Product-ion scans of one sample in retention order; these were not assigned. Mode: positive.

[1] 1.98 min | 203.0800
Mass | rel_int
203.0811 | 65.6
157.0761 | 100.0
154.9685 | 5.3
130.0648 | 10.4

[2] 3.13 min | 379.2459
Mass | rel_int
379.2473 | 100.0
309.2147 | 8.2
263.7621 | 6.7
115.0561 | 6.8
91.0541 | 7.9
74.9696 | 7.6
72.0808 | 6.3

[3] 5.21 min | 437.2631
Mass | rel_int
437.2633 | 100.0
395.4010 | 1.8
216.1537 | 1.5
159.1177 | 1.8
149.0961 | 2.0
146.0516 | 1.6
145.1006 | 1.6
133.1015 | 1.9
121.1011 | 2.0
119.0866 | 1.5
109.1012 | 3.5
107.0855 | 1.9
81.0698 | 3.4

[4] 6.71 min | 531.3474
Mass | rel_int
531.3483 | 100.0
225.7978 | 7.0
136.1294 | 6.8
100.9272 | 5.7

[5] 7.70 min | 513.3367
Mass | rel_int
513.3378 | 100.0
361.2176 | 32.9
358.8923 | 5.6
234.2125 | 5.9
83.0658 | 5.5

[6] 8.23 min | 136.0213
Mass | rel_int
136.0216 | 100.0
120.9664 | 2.1
109.0758 | 3.0
107.0855 | 2.7
107.0486 | 2.2
94.8994 | 2.2
94.0658 | 3.1

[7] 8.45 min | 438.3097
Mass | rel_int
438.3109 | 100.0
342.7721 | 4.0
303.2661 | 16.0
289.2501 | 31.7
70.1008 | 3.1

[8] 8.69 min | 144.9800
Mass | rel_int
144.9821 | 6.2
121.9661 | 100.0
103.9555 | 12.8
62.9294 | 17.9

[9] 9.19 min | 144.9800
Mass | rel_int
144.9821 | 6.0
121.9661 | 100.0
103.9555 | 13.5
62.9294 | 19.6

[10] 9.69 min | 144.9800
Mass | rel_int
144.9821 | 7.1
121.9661 | 100.0
103.9555 | 11.6
62.9294 | 18.8

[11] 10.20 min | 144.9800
Mass | rel_int
144.9821 | 6.6
121.9661 | 100.0
103.9555 | 12.1
62.9294 | 18.9

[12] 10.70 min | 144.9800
Mass | rel_int
144.9821 | 7.2
121.9661 | 100.0
103.9555 | 12.1
62.9294 | 17.9

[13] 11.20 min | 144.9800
Mass | rel_int
144.9821 | 7.3
121.9661 | 100.0
103.9556 | 13.0
62.9294 | 18.8

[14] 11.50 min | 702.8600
Mass | rel_int
463.6674 | 7.0
237.8588 | 5.8
226.9520 | 100.0
158.9644 | 67.5
90.9766 | 73.2
52.9583 | 4.4

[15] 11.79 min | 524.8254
Mass | rel_int
388.8529 | 5.1
320.8633 | 42.3
253.8765 | 2.4
252.8762 | 77.2
185.8893 | 2.7
184.8889 | 100.0

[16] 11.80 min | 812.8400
Mass | rel_int
404.9146 | 5.7
336.9273 | 28.6
226.9528 | 3.6
213.1922 | 2.6
200.9522 | 100.0
196.2090 | 2.5
195.7920 | 2.6
158.9639 | 4.8
115.8602 | 2.5
90.9767 | 15.6
74.0942 | 2.8
64.9778 | 48.8

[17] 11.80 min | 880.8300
Mass | rel_int
447.1474 | 7.2
404.9144 | 8.6
336.9268 | 15.7
304.7374 | 6.9
234.9180 | 5.9
226.9523 | 8.3
200.9516 | 100.0
191.2298 | 6.3
90.9767 | 5.9
65.9386 | 5.7
64.9778 | 38.7
53.9589 | 4.6

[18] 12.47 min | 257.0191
Mass | rel_int
251.8864 | 6.5
222.9199 | 5.9
195.8956 | 8.4
189.0318 | 20.5
115.9796 | 5.0
112.8468 | 5.7
111.0893 | 100.0
84.9598 | 12.1

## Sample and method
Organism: Rattus norvegicus
Acquired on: Q Exactive
Preparation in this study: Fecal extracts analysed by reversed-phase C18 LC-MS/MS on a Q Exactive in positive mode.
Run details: treatment: control diet; material: feces; setting: normal light-dark cycle
Data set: ONR Primary - Rat - fecal
